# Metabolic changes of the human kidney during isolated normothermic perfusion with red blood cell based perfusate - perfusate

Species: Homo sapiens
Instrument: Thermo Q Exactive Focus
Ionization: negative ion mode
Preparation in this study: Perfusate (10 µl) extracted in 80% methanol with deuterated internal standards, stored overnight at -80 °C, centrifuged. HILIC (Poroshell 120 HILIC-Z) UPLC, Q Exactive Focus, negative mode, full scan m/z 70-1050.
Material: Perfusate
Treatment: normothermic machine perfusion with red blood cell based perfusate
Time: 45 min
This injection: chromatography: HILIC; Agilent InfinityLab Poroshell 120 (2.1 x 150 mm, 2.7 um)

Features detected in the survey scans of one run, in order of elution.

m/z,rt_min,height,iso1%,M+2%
105.019,4.30,3.9e4,-,-
191.858,4.32,8.1e4,-,-
329.922,4.32,3.4e4,-,-
332.915,4.35,5.5e4,-,-
192.911,4.36,5.7e4,-,-
407.032,4.36,5.1e4,-,-
189.861,4.36,1.0e5,-,-
241.046,4.36,5.4e4,-,-
96.986,4.48,8.2e4,-,-
243.062,4.51,8.8e4,-,-
127.001,4.53,1.3e5,-,-
105.019,4.56,3.6e4,-,-
316.889,4.57,5.2e4,-,-
123.056,4.58,2.2e5,-,-
239.092,4.58,3.6e4,-,-
105.019,4.61,3.5e4,-,-
99.006,4.62,4.0e4,-,-
226.057,4.63,5.2e4,-,-
146.028,4.64,1.8e5,-,-
105.019,4.68,3.8e4,-,-
85.999,4.69,1.0e5,-,-
135.045,4.72,4.4e4,-,-
223.082,4.72,2.1e5,-,-
105.019,4.73,3.2e4,-,-
176.983,4.74,3.4e4,-,-
163.061,4.76,4.2e4,-,-
89.047,4.77,4.1e4,-,-
89.002,4.79,4.7e4,-,-
94.980,4.80,2.5e5,-,-
105.019,4.80,3.8e4,-,-
148.970,4.82,3.3e4,-,-
268.076,4.84,5.0e4,-,-
127.001,4.84,1.4e5,-,-
105.019,4.84,3.5e4,-,-
396.123,4.85,6.6e4,-,-
181.050,4.87,4.6e4,-,-
172.958,4.89,4.6e4,-,-
101.024,4.90,2.0e5,-,-
105.019,4.90,3.7e4,-,-
89.046,4.92,6.5e4,-,-
105.019,4.93,3.8e4,-,-
137.024,4.94,7.0e4,-,-
330.069,4.96,4.1e4,-,-
210.088,4.99,1.5e5,-,-
89.002,5.01,9.7e4,-,-
223.020,5.01,3.2e4,-,-
201.906,5.05,5.5e4,-,-
196.903,5.05,4.7e4,-,-
197.045,5.05,3.4e4,-,-
147.066,5.08,1.5e5,-,-
89.002,5.11,1.5e5,-,-
89.047,5.11,9.6e4,-,-
89.046,5.15,1.6e5,-,-
204.924,5.15,3.3e4,-,-
183.934,5.16,8.3e4,-,-
189.040,5.16,9.7e4,-,-
118.004,5.17,4.7e4,-,-
89.002,5.17,1.8e5,-,-
89.047,5.18,1.4e5,-,-
92.034,5.18,4.3e4,-,-
89.002,5.21,1.8e5,-,-
115.040,5.21,1.3e5,-,-
89.047,5.22,2.1e5,-,-
105.019,5.22,4.0e4,-,-
92.034,5.23,4.3e4,-,-
156.012,5.23,4.1e4,-,-
89.002,5.24,2.4e5,-,-
89.002,5.26,2.2e5,-,-
89.006,5.27,3.9e4,-,-
148.096,5.28,1.1e5,-,-
349.074,5.28,1.8e5,-,-
258.996,5.28,4.6e4,-,-
283.082,5.29,4.4e4,-,-
147.004,5.29,4.3e4,-,-
216.880,5.29,1.4e5,-,-
159.075,5.29,8.8e4,-,-
89.047,5.30,2.7e5,-,-
89.006,5.31,4.5e4,-,-
89.001,5.31,2.3e5,-,-
188.049,5.31,4.4e4,-,-
218.876,5.33,8.2e4,-,-
199.998,5.34,4.0e4,-,-
220.873,5.34,3.2e4,-,-
170.045,5.35,4.7e4,-,-
186.975,5.35,4.5e4,-,-
216.853,5.37,1.5e5,-,-
89.047,5.37,2.8e5,-,-
89.046,5.38,1.4e5,-,-
217.853,5.39,3.9e4,-,-
89.002,5.39,2.8e5,-,-
211.008,5.40,3.2e4,-,-
92.034,5.41,4.4e4,-,-
319.152,5.42,4.9e4,-,-
89.003,5.43,1.5e5,-,-
288.986,5.44,3.0e5,-,-
89.001,5.44,1.7e5,-,-
287.989,5.44,7.4e4,-,-
114.024,5.44,5.8e4,-,-
346.944,5.44,4.5e4,-,-
118.926,5.45,3.3e4,-,-
